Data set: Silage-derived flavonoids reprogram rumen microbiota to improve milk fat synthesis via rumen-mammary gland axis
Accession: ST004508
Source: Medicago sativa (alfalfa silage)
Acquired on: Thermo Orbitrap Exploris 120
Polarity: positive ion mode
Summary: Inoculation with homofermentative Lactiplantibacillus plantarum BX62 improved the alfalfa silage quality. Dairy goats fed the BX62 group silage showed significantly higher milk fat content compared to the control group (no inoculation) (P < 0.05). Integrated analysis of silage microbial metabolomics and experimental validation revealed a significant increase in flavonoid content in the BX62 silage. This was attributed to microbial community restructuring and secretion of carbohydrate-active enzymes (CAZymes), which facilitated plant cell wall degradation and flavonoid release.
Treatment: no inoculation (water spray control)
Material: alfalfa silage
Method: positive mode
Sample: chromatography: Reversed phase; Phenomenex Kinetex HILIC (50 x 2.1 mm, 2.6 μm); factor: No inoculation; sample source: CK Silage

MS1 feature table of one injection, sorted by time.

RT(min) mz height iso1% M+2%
4.30 295.1901 6.5e6 19 -
4.30 333.1458 1.7e6 - -
4.30 647.4512 1.6e6 49 -
4.31 263.2002 9.2e6 18 -
4.31 357.2031 7.5e6 20 -
4.31 305.2472 7.2e6 21 -
4.31 345.2394 5.3e6 - -
4.31 326.2319 4.3e6 19 -
4.31 311.2577 3.7e6 - -
4.31 289.1794 3.5e6 16 -
4.31 352.2468 3.0e6 25 -
4.31 287.2365 2.4e6 21 -
4.31 643.4173 2.3e6 38 -
4.31 375.1927 1.9e6 26 -
4.31 344.3154 3.3e6 23 -
4.31 312.3257 2.4e6 - -
4.31 1045.5578 2.0e6 56 -
4.31 404.2790 1.5e6 - -
4.31 410.2896 1.5e6 - -
4.31 424.2511 1.3e6 - -
4.32 362.2664 3.3e6 20 -
4.32 493.2800 3.2e6 29 -
4.32 515.2621 2.4e6 - -
4.32 450.2845 2.1e6 39 -
4.32 422.2890 2.0e6 - -
4.32 597.2701 1.9e6 35 -
4.32 455.2402 1.9e6 - -
4.32 291.1564 1.7e6 - -
4.32 440.3578 1.6e6 - -
4.32 456.2964 1.3e6 - -
4.33 393.2609 3.5e6 - -
4.33 388.3052 1.8e6 - -
4.33 445.3132 1.5e6 - -
4.33 435.2732 3.1e6 27 -
4.33 452.3009 2.8e6 26 -
4.34 195.1376 4.6e6 - -
4.34 253.1795 2.8e6 - -
4.34 259.1901 2.6e6 - -
4.34 255.1951 2.4e6 - -
4.34 207.1376 2.3e6 - -
4.34 417.2624 1.5e6 - -
4.34 275.1616 1.5e6 - -
4.34 342.3726 9.0e6 24 -
4.34 294.2423 6.6e6 20 -
4.34 359.2788 4.3e6 16 -
4.34 346.2580 2.7e6 - -
4.34 281.1721 2.7e6 - -
4.34 446.2878 2.6e6 23 -
4.34 457.2559 2.4e6 30 -
4.34 316.2242 2.2e6 - -
4.34 641.2967 1.8e6 51 -
4.34 301.2369 1.5e6 - -
4.35 383.2772 7.5e6 20 -
4.35 448.3033 5.1e6 30 -
4.35 361.2945 4.9e6 20 -
4.35 273.2210 1.2e6 - -
4.36 265.2159 3.2e6 - -
4.36 394.2594 1.4e6 - -
4.36 501.3912 8.6e6 36 -
4.36 318.2400 6.7e6 - -
4.36 425.3777 5.3e6 32 -
4.36 370.3311 3.6e6 24 -
4.36 215.1638 3.5e6 - -
4.36 393.3113 2.3e6 - -
4.37 458.3121 4.2e6 24 -
4.37 249.2209 2.9e6 20 -
4.37 423.2718 2.6e6 26 -
4.37 334.2360 2.0e6 - -
4.37 378.2622 1.8e6 - -
4.38 211.1326 1.8e6 - -
4.38 332.2793 1.4e6 - -
4.38 313.1772 2.5e6 20 -
4.38 341.2321 2.4e6 - -
4.38 358.2576 2.1e6 - -
4.38 661.4278 1.9e6 43 -
4.38 357.2824 1.6e6 - -
4.38 428.2795 1.5e6 - -
4.38 267.2678 1.4e6 - -
4.38 655.3122 1.4e6 - -
4.38 480.2722 1.2e6 - -
4.39 363.2140 1.0e7 18 -
4.39 261.2210 3.7e6 16 -
4.39 386.2900 1.9e6 24 -
4.39 391.2453 1.6e6 - -
4.39 391.2629 1.5e6 - -
4.39 85.0758 9.5e6 - -
4.39 421.2558 8.1e6 21 -
4.39 408.2740 3.4e6 - -
4.39 382.2947 2.5e6 - -
4.39 384.2741 1.7e6 - -
4.40 295.2626 1.6e6 - -
4.40 285.2059 1.4e6 - -
4.41 341.2683 8.3e6 - -
4.41 327.2317 5.1e6 24 -
4.41 326.2316 2.9e6 - -
4.41 789.4392 1.9e6 47 -
4.41 460.3060 1.7e6 37 -
4.41 314.2685 1.5e6 - -
4.41 609.2705 9.3e6 43 -
4.41 416.2898 6.9e6 23 -
4.41 899.4993 1.5e6 63 -
4.42 249.1846 5.2e6 18 -
4.42 455.2767 1.6e6 - -
4.42 450.3208 1.4e6 - -
4.42 551.2650 5.6e6 38 -
4.42 267.1952 5.4e6 21 -
4.42 363.1929 4.3e6 24 -
4.42 370.2949 4.2e6 27 -
4.43 325.2373 3.3e6 - -
4.43 368.2788 3.2e6 - -
4.43 481.3730 1.7e6 - -
4.43 185.1322 1.6e6 - -
4.44 325.2733 9.7e6 22 -
4.44 327.2526 6.3e6 12 7
4.44 309.2421 6.1e6 19 -
4.44 307.2628 6.0e6 - -
4.44 193.1584 5.6e6 11 -
4.44 334.2065 4.1e6 - -
4.44 201.1635 4.0e6 - -
4.44 498.3996 3.8e6 25 -
4.44 457.3675 3.5e6 34 -
4.44 290.2110 3.1e6 26 -
4.44 503.3553 2.8e6 34 -
4.44 499.3759 2.0e6 - -
4.44 88.6084 1.5e6 - -
4.44 625.4072 1.5e6 - -
4.44 259.2052 6.1e6 - -
4.44 291.2315 3.4e6 23 53
4.44 655.2762 3.3e6 32 -
4.44 203.1428 2.6e6 - -
4.44 328.2471 1.9e6 23 -
4.44 221.1534 1.8e6 - -
4.44 241.1945 1.8e6 - -
4.44 569.2755 1.7e6 38 -
4.45 281.1721 2.0e6 - -
4.45 259.1901 1.9e6 - -
4.45 163.1227 1.5e6 - -
4.45 200.2007 1.3e6 - -
4.46 446.4199 3.4e6 30 -
4.46 571.4355 3.1e6 40 -
4.46 373.2347 2.3e6 - -
4.46 333.2414 2.0e6 - -
4.46 345.2034 8.9e6 19 -
4.46 295.2168 5.8e6 - -
4.46 375.2504 3.8e6 24 -
4.46 305.2106 3.7e6 17 -
4.46 625.2655 3.4e6 44 -
4.46 247.2055 2.3e6 - -
4.46 565.2442 1.9e6 26 -
4.46 424.3052 1.9e6 - -
4.46 269.2111 1.9e6 - -
4.46 392.2563 1.6e6 - -
4.46 743.4357 1.6e6 49 -
4.46 615.4841 1.5e6 - -
4.46 339.2714 1.3e6 - -
4.46 637.4059 1.3e6 - -
4.46 260.2088 1.3e6 - -
4.46 409.3426 1.3e6 - -
4.46 308.2657 1.3e6 - -
4.47 209.1533 4.0e6 - -
4.47 569.4196 3.3e6 37 -
4.47 410.2899 1.7e6 - -
4.47 425.2887 1.4e6 - -
4.48 407.2771 5.0e6 - -
4.48 327.2317 4.9e6 19 -
4.48 103.0863 3.0e6 - -
4.48 76.0392 2.9e6 - -
4.48 633.4154 2.6e6 46 -
4.48 340.2845 2.3e6 - -
4.48 633.4934 2.3e6 61 -
4.48 567.4034 1.5e6 47 -
4.48 600.4682 1.3e6 - -
4.48 83.0602 1.3e6 - -
4.48 597.4519 1.2e6 - -
4.49 74.0599 2.5e6 - -
4.49 429.2611 2.1e6 - -
4.49 448.3033 2.1e6 - -
4.49 611.2844 1.8e6 41 -
4.49 437.3734 1.2e6 - -
4.49 597.3691 4.1e6 37 -
4.49 299.2575 2.9e6 21 -
4.49 426.3211 2.4e6 36 -
4.49 923.4992 1.7e6 53 -
4.50 343.2839 5.7e6 16 -
4.50 1091.5386 2.3e6 65 -
4.50 395.2772 1.5e6 - -
4.51 209.1107 8.8e6 13 -
4.51 587.3425 6.9e6 36 -
4.51 311.2577 3.8e6 19 -
4.51 282.1776 3.1e6 - -
4.51 304.1596 2.7e6 - -
4.51 392.2788 2.5e6 27 -
4.51 171.0586 2.5e6 - -
4.51 227.1213 2.2e6 - -
4.51 195.0950 2.1e6 - -
4.51 328.2410 1.9e6 32 -
4.51 460.3275 1.7e6 37 -
4.51 597.3068 1.9e6 43 -
4.51 417.2787 1.6e6 - -
4.51 314.3413 1.6e6 - -
4.51 567.2598 1.3e6 40 -
4.52 623.2497 9.1e6 43 -
4.52 561.3968 4.1e6 33 -
4.52 345.2995 2.6e6 24 -
4.52 314.2778 1.4e6 - -
4.53 301.1406 8.7e6 17 -
4.53 279.1588 8.3e6 20 -
4.53 320.2557 6.1e6 14 -
4.53 309.2784 5.5e6 22 -
4.53 556.4420 5.3e6 33 -
4.53 149.0230 4.2e6 - -
4.53 353.2670 3.7e6 - -
4.53 539.4147 2.5e6 34 -
4.53 87.0914 2.4e6 - -
4.53 295.2624 2.3e6 - -
4.53 104.1067 1.9e6 - -
4.53 327.2892 1.3e6 - -
4.54 318.2399 9.2e6 18 -
4.54 376.2840 6.3e6 26 -
4.54 263.2365 6.1e6 18 -
4.54 336.2507 4.4e6 19 -
4.54 344.2781 3.7e6 - -
4.54 400.3053 3.7e6 37 -
4.54 359.2788 2.4e6 - -
4.54 350.2382 2.1e6 - -
4.54 341.3158 1.6e6 - -
4.54 245.2260 1.5e6 - -
4.54 416.2765 1.5e6 - -
4.54 331.1876 1.4e6 - -
4.54 263.2002 9.2e6 19 -
4.54 217.1583 3.0e6 - -
4.54 439.3568 2.7e6 36 -
4.54 397.2941 2.4e6 - -
4.54 428.3002 2.3e6 - -
4.55 257.1896 9.7e6 20 -
4.55 313.2734 6.8e6 - -
4.55 331.2838 3.6e6 - -
4.55 201.1482 3.5e6 - -
4.55 370.2946 2.4e6 - -
4.55 239.1790 2.4e6 - -
4.55 199.1479 1.4e6 - -
4.55 467.3478 5.0e6 26 -
4.55 440.3002 1.4e6 - -
4.56 349.2346 1.0e7 - -
4.56 181.1220 4.9e6 12 -
4.56 419.2400 4.6e6 29 -
4.56 265.2158 3.3e6 17 -
4.56 442.3159 3.1e6 27 -
4.56 372.2739 3.0e6 - -
4.56 470.3476 2.9e6 - -
4.56 172.1328 2.8e6 - -
4.56 347.2575 2.5e6 - -
4.56 293.2465 2.2e6 - -
4.56 414.2844 2.0e6 - -
4.56 454.3160 2.0e6 39 -
4.56 654.5300 1.7e6 - -
4.56 456.3324 1.7e6 - -
4.56 255.1950 1.6e6 - -
4.56 271.2417 1.5e6 - -
4.56 547.3604 1.5e6 38 -
4.56 699.4799 1.4e6 - -
4.56 189.1635 1.3e6 - -
4.56 207.1740 1.2e6 - -
4.56 109.1009 1.2e6 - -
4.57 227.1638 1.0e7 14 -
4.57 241.1795 7.1e6 22 -
4.57 963.4911 4.3e6 54 23
4.57 383.2786 1.9e6 - -
4.57 658.5095 1.9e6 41 -
4.57 663.4676 1.4e6 - -
4.57 383.2568 1.4e6 - -
4.57 325.2370 6.9e6 22 -
4.57 74.0599 2.6e6 - -
4.57 237.1845 1.6e6 - -
4.57 329.2685 1.3e6 - -
4.57 428.3373 1.3e6 - -
4.58 259.2052 5.2e6 - -
4.58 195.1376 3.1e6 - -
4.58 653.4385 3.1e6 40 -
4.58 380.2779 2.7e6 - -
4.58 655.4543 2.2e6 33 -
4.58 419.2770 2.2e6 27 -
4.58 375.1926 1.8e6 - -
4.58 666.5296 3.4e6 43 -
4.58 372.3467 1.5e6 - -
4.59 406.2946 6.0e6 27 -
4.59 285.2056 3.4e6 - -
4.59 565.2441 2.7e6 - -
4.59 436.3056 2.4e6 29 -
4.59 617.4230 1.9e6 - -
4.59 355.2475 1.9e6 - -
4.59 664.5145 1.6e6 - -
4.59 612.4672 1.3e6 - -
4.60 377.2294 6.2e6 20 -
4.60 307.1878 4.1e6 17 -
4.60 273.2056 2.4e6 - -
4.60 428.2770 2.2e6 28 -
4.60 418.3045 2.1e6 - -
4.60 341.2103 1.4e6 - -
4.60 312.2517 1.3e6 - -
4.60 405.2608 6.2e6 23 -
4.60 622.5037 5.6e6 39 -
4.60 470.3838 2.7e6 32 -
4.60 385.3418 1.9e6 - -
4.60 668.5452 1.8e6 43 -
4.60 421.2558 1.6e6 - -
4.61 374.2897 9.5e6 22 -
4.61 337.2732 8.6e6 19 -
4.61 614.4836 7.3e6 32 -
4.61 343.2840 6.1e6 17 -
4.61 611.4279 6.0e6 42 -
4.61 333.1823 5.4e6 21 -
4.61 307.2628 5.4e6 22 -
4.61 430.2926 5.2e6 29 -
4.61 619.4404 4.4e6 37 26
4.61 557.4568 4.3e6 41 66
4.61 434.3109 3.7e6 - -
4.61 597.4576 3.4e6 36 -
4.61 573.4507 1.3e6 - -
4.62 340.2841 5.8e6 23 -
4.62 404.3004 5.2e6 22 -
4.62 388.3054 6.5e6 24 -
4.62 356.3156 3.8e6 24 -
4.62 249.2209 2.7e6 - -
4.62 435.2713 2.5e6 - -
4.62 423.3094 1.7e6 - -
4.63 389.2661 5.3e6 24 -
4.63 344.3156 2.5e6 - -
4.64 310.2373 9.3e6 20 -
4.64 716.5521 2.6e6 36 -
4.64 643.4180 2.5e6 - -
4.64 409.2735 2.1e6 - -
4.64 721.5071 1.9e6 41 -
4.64 553.2802 1.8e6 40 -
4.64 378.2987 1.7e6 - -
4.64 463.3050 1.4e6 - -
4.64 296.1984 1.4e6 - -
4.64 278.1880 1.4e6 - -
4.64 420.3108 1.3e6 - -
4.64 699.5246 1.3e6 - -
4.65 354.2630 3.5e6 23 -
4.65 203.1791 3.4e6 - -
4.65 396.3105 2.2e6 - -
4.65 657.3975 2.2e6 46 -
4.65 457.3670 1.7e6 - -
4.65 617.4061 1.6e6 - -
4.65 638.4621 1.5e6 43 -
4.65 76.0392 4.5e6 - -
4.65 103.0864 4.1e6 - -
4.65 74.0599 3.0e6 - -
4.65 380.2784 2.7e6 - -
4.66 323.2215 9.8e6 19 -
4.66 219.1741 9.1e6 13 -
4.66 345.2033 5.1e6 21 -
4.66 423.2715 4.7e6 - -
4.66 923.4993 3.5e6 55 18
4.66 359.2984 3.3e6 - -
4.66 811.4470 3.1e6 47 -
4.66 277.1796 2.5e6 - -
4.66 635.4146 2.0e6 40 -
4.66 446.2879 1.9e6 - -
4.66 241.1946 1.8e6 - -
4.66 670.5098 1.3e6 - -
4.67 331.2242 1.0e7 22 -
4.67 349.2733 6.4e6 21 -
4.67 261.2209 3.9e6 22 -
4.67 379.2244 2.7e6 - -
4.67 335.1979 2.3e6 - -
4.67 581.4574 2.0e6 - -
4.67 258.2424 1.8e6 - -
4.67 645.4331 1.7e6 - -
4.67 487.3411 1.3e6 - -
4.68 309.2786 1.0e7 23 -
4.68 386.3264 9.8e6 23 -
4.68 241.1796 8.3e6 17 -
4.68 352.2842 5.3e6 24 -
4.68 314.2685 3.9e6 21 -
4.68 440.2795 3.7e6 30 -
4.68 283.2266 3.6e6 - -
4.68 375.2506 3.3e6 24 -
4.68 430.3161 2.2e6 44 -
4.68 394.2944 2.2e6 28 -
4.68 411.3101 1.9e6 - -
4.68 489.3190 1.7e6 - -
4.68 355.2839 1.6e6 - -
4.68 471.3470 1.4e6 - -
4.68 341.3043 1.2e6 - -
4.68 672.5253 8.3e6 34 10
4.68 116.0704 7.4e6 - -
4.68 639.2448 5.3e6 41 -
4.68 655.4986 5.0e6 33 -
4.68 677.4807 4.9e6 36 -
4.68 201.1483 3.8e6 - -
4.68 349.2522 3.3e6 22 -
4.68 795.4523 2.6e6 41 -
4.68 370.2948 2.5e6 - -
4.68 554.5139 2.3e6 42 -
4.68 421.2926 2.3e6 - -
4.68 289.2159 2.3e6 - -
4.68 403.2456 2.3e6 24 -
